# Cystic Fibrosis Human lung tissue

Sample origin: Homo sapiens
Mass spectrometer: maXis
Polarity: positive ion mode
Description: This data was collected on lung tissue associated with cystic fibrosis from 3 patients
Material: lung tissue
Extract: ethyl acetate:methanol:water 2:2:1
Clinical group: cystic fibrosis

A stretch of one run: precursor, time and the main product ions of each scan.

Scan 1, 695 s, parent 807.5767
m/e  abundance
184.0740  999
185.0768  31

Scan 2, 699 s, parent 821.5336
m/e  abundance
184.0742  999
760.5828  242
756.5594  203
146.9821  173
819.6341  134
818.5842  129
818.5037  128
363.2874  110
761.5821  99
821.5414  91

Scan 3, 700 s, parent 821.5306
m/e  abundance
184.0743  999
146.9812  247
756.5475  222
760.5870  190
337.2747  188
761.5864  168
339.2849  162
818.5946  110
819.5147  103
433.2233  100

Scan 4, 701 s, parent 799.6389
m/e  abundance
184.0727  999
796.6152  161
797.6091  95
185.0775  88
125.0003  74
146.9801  69
760.5898  60
782.5660  57
325.2861  45
361.2706  44

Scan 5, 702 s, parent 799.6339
m/e  abundance
184.0733  999
796.6246  145
799.6388  121
146.9825  100
797.6189  93
185.0780  88
782.5685  87
783.5702  76
795.5960  73
124.9988  63

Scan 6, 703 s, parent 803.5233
m/e  abundance
184.0736  999
146.9820  122
800.6187  118
782.5699  106
185.0777  86
800.5725  86
339.2906  72
756.5546  60
799.6315  51
125.0003  47

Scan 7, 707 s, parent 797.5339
m/e  abundance
184.0744  999
794.6077  141
339.2910  120
185.0754  109
795.6116  88
361.2733  66
146.9824  52
794.4990  50
782.5618  48
124.9984  36

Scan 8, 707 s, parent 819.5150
m/e  abundance
184.0741  999
819.5132  947
339.2896  857
340.2916  596
481.2325  525
362.2762  366
361.2726  259
459.2468  181
195.0045  178
760.5811  173

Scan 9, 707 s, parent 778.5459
m/e  abundance
184.0728  999
146.9819  541
577.5208  245
778.5482  245
599.4911  159
723.4896  111
186.0777  100
776.5882  90
339.2894  84
774.6270  84

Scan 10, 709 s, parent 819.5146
m/e  abundance
184.0730  999
819.5130  997
340.2910  704
339.2892  674
481.2325  516
361.2715  417
459.2490  348
362.2759  262
482.2387  222
460.2479  165

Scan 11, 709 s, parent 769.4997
m/e  abundance
184.0736  999
760.5837  156
769.4977  129
146.9823  95
311.2565  88
339.2892  87
313.2736  87
312.2564  71
185.0757  70
459.2479  65

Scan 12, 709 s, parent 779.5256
m/e  abundance
184.0737  999
146.9823  843
577.5181  291
599.5035  237
361.2719  145
339.2868  126
578.5223  110
723.4938  97
124.9979  59
265.2492  57

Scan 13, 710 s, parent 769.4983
m/e  abundance
184.0741  999
769.4948  290
760.5863  129
311.2566  84
339.2869  82
146.9827  82
337.2748  74
431.2148  65
761.5889  64
340.2909  62

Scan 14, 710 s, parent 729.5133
m/e  abundance
184.0734  999
339.2884  65
337.2720  41
124.9993  40
185.0762  34
186.0798  28
166.0592  26
712.5042  21

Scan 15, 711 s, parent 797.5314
m/e  abundance
184.0742  999
795.5169  309
339.2884  199
337.2740  193
794.6061  139
795.6042  139
185.0753  106
361.2724  99
457.2348  85
459.2460  66

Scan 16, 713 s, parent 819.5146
m/e  abundance
184.0735  999
819.5142  591
339.2890  530
817.5013  494
340.2899  325
481.2359  285
760.5867  248
362.2782  213
363.2868  203
459.2452  182

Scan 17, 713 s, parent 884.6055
m/e  abundance
884.6041  999
817.4976  98
283.0237  86
184.0730  77
818.5101  68
611.5446  45
627.5435  33
797.4885  33

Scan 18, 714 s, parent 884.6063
m/e  abundance
884.6044  999
184.0714  78
817.4962  52
365.1086  34
818.4856  31
283.0209  29
817.6196  25
611.5377  23
797.4861  20

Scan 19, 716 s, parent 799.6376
m/e  abundance
184.0730  999
795.5137  238
796.5160  218
185.0759  194
339.2848  125
796.6183  118
799.6414  105
337.2759  105
457.2292  97
797.5160  93

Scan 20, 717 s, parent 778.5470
m/e  abundance
184.0737  999
146.9818  293
599.4966  101
778.5409  98
185.0766  79
776.5217  72
577.5181  63
338.2759  51
339.2849  45
265.2561  43

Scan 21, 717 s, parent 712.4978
m/e  abundance
523.4709  999
524.4731  497
571.4715  214
285.2426  119
211.2027  118
184.0689  91
528.4873  85
712.4882  84
572.4774  81
313.2716  62

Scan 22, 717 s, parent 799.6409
m/e  abundance
184.0739  999
796.5173  225
795.5142  167
797.5288  140
796.6147  131
457.2345  93
339.2852  91
799.6398  89
459.2457  82
146.9823  81

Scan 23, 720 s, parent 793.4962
m/e  abundance
184.0730  999
339.2882  533
337.2721  452
195.0020  380
793.4956  362
600.5029  185
340.2907  182
338.2738  174
601.5099  114
313.2720  87

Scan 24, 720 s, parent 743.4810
m/e  abundance
184.0734  999
743.4785  369
195.0034  257
550.4876  158
551.4956  95
549.4821  85
124.9986  61
185.0746  60
146.9813  55
603.5339  53

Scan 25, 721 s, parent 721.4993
m/e  abundance
184.0724  999
549.4866  244
550.4776  122
185.0738  56
718.5601  56
577.5103  46
718.4697  43
701.5369  36

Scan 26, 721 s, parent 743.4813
m/e  abundance
184.0730  999
195.0026  384
743.4822  382
550.4898  259
551.4953  104
549.4881  90
185.0766  72
121.1024  47
146.9845  47
124.9963  46

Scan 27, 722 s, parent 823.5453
m/e  abundance
184.0724  999
195.0032  290
820.5165  191
339.2883  179
819.5165  148
146.9802  146
756.5542  113
820.6145  103
821.5217  100
387.2918  99

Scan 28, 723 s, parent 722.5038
m/e  abundance
184.0732  999
720.5844  361
549.4882  336
550.4921  88
120.9642  76
441.2422  76

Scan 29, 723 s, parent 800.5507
m/e  abundance
184.0740  999
798.6324  158
797.6212  87
363.2849  68
796.6110  53
339.2883  43
185.0757  42
125.0010  42
800.5405  41
625.5139  40

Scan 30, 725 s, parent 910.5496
m/e  abundance
283.0190  999
910.5500  304
628.5319  257
629.5435  243
627.5424  115
341.3047  106
649.5194  106
342.3066  102
284.0192  102
630.5419  87

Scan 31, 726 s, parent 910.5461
m/e  abundance
283.0178  999
910.5487  363
629.5420  308
628.5362  173
284.0226  150
627.5368  113
341.3073  108
630.5414  93
265.0122  90
649.5145  81

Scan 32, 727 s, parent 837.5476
m/e  abundance
184.0734  999
339.2901  134
387.2880  133
341.3049  132
655.5684  124
385.2744  95
577.5146  90
146.9842  89
650.5162  85
656.5780  83

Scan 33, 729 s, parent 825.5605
m/e  abundance
184.0737  999
822.5269  156
339.2917  144
125.0017  137
822.6321  116
185.0755  110
551.5034  95
146.9822  82
756.5541  72
823.6259  62

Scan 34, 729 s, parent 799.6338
m/e  abundance
184.0734  999
796.6171  179
799.6248  161
797.6276  121
185.0784  108
125.0005  104
782.5709  65
339.2892  64
795.5892  61
786.6105  57

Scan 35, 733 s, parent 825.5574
m/e  abundance
184.0723  999
822.6326  120
146.9834  73
194.9972  71
339.2861  63
821.5193  56
823.6377  55
165.1118  52
573.4749  49
822.5321  46

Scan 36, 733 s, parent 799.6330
m/e  abundance
184.0729  999
796.5165  204
195.0018  189
185.0757  122
796.6232  117
146.9802  102
797.5231  102
795.5094  89
339.2888  84
799.6232  70

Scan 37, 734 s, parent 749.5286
m/e  abundance
184.0729  999
313.2728  334
339.2857  266
746.6019  192
747.5986  148
185.0748  71
340.2902  66
314.2743  55
361.2711  40
124.9980  38

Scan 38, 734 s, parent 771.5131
m/e  abundance
184.0728  999
771.5134  270
313.2743  181
339.2874  165
340.2900  132
769.4958  111
185.0744  101
314.2746  93
195.0013  89
433.2305  72

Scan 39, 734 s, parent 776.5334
m/e  abundance
184.0728  999
339.2865  375
340.2940  172
774.6160  133
773.6178  130
601.5223  94
776.5342  89
772.6145  76
146.9835  75
185.0759  61

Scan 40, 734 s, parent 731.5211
m/e  abundance
184.0736  999
185.0754  43
728.5215  33
339.2888  26
729.5300  24
125.0002  23

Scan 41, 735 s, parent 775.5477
m/e  abundance
184.0741  999
339.2893  699
340.2940  197
772.6229  178
773.6263  132
772.5236  69
459.2452  68
771.5142  64
125.0006  61
313.2735  49

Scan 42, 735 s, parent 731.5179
m/e  abundance
184.0735  999
185.0752  39
125.0002  35
728.5189  35
339.2887  30

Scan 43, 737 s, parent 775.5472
m/e  abundance
184.0729  999
339.2888  799
340.2911  209
773.6259  182
772.6152  177
772.5168  133
771.5090  81
433.2351  77
773.5332  69
185.0750  66

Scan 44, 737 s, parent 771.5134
m/e  abundance
184.0739  999
339.2885  360
771.5148  278
313.2732  155
340.2902  126
433.2295  116
185.0776  77
146.9830  74
760.5793  68
314.2752  67

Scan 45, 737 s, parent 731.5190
m/e  abundance
184.0740  999
124.9997  48
185.0762  33
728.5219  31
729.5219  24
339.2891  23

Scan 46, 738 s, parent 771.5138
m/e  abundance
184.0735  999
771.5106  324
339.2867  314
433.2312  143
340.2942  127
313.2732  118
314.2778  97
185.0748  69
760.5792  62
756.5510  62

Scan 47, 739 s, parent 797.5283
m/e  abundance
339.2896  999
184.0730  860
797.5312  698
340.2926  657
459.2463  489
341.2957  248
795.5043  116
795.6124  101
460.2548  99
794.6061  94

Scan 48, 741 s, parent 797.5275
m/e  abundance
184.0732  999
339.2885  978
797.5262  756
459.2483  698
340.2910  574
341.2950  196
460.2519  150
195.0023  117
794.6036  95
361.2678  81

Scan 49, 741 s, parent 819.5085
m/e  abundance
184.0724  999
463.2168  717
819.5072  701
361.2686  341
341.3001  246
464.2205  186
815.6920  152
195.0037  139
185.0782  136
481.2267  136

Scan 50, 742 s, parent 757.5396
m/e  abundance
184.0742  999
185.0763  41
124.9997  39
339.2874  22

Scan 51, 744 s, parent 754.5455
m/e  abundance
184.0738  999
754.5364  376
339.2856  258
614.5549  185
752.5269  173
146.9819  169
563.5039  143
613.5536  140
185.0743  75
564.5048  75

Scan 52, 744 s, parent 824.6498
m/e  abundance
184.0721  999
822.6266  235
821.5251  169
822.5117  135
185.0749  131
464.2242  129
146.9780  123
461.2725  81
820.5123  78
463.2213  72

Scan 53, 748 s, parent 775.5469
m/e  abundance
339.2896  999
184.0735  662
340.2928  268
772.6129  96
773.6189  87
739.5244  78
589.5162  73
185.0764  70
740.5217  68
337.2705  61

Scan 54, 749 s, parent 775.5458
m/e  abundance
339.2875  999
184.0729  700
340.2921  217
772.6174  113
773.6265  95
739.5273  93
589.5132  65
337.2719  64
185.0771  47
341.2995  45

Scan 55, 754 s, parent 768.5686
m/e  abundance
184.0737  999
313.2741  223
339.2897  194
713.5020  85
340.2945  82
752.5142  82
764.5984  80
314.2787  70
730.5414  70
627.5395  69

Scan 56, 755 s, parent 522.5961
m/e  abundance
522.5962  999
270.3125  48

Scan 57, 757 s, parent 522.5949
m/e  abundance
522.5941  999
270.3129  36

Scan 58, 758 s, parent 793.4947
m/e  abundance
184.0736  999
339.2882  449
793.4946  371
198.9742  251
789.6145  247
790.6202  233
340.2921  184
185.0762  166
605.5486  151
603.5316  100

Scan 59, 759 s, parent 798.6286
m/e  abundance
184.0728  999
146.9807  160
796.6151  149
798.6373  121
794.5241  112
459.2513  106
788.6006  106
795.4989  101
339.2880  95
461.2548  87

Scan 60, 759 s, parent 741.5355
m/e  abundance
551.5023  999
552.5036  348
184.0743  188
553.5048  112
599.5012  106
313.2738  76
239.2382  72
600.5084  67
195.0033  46
601.5058  39
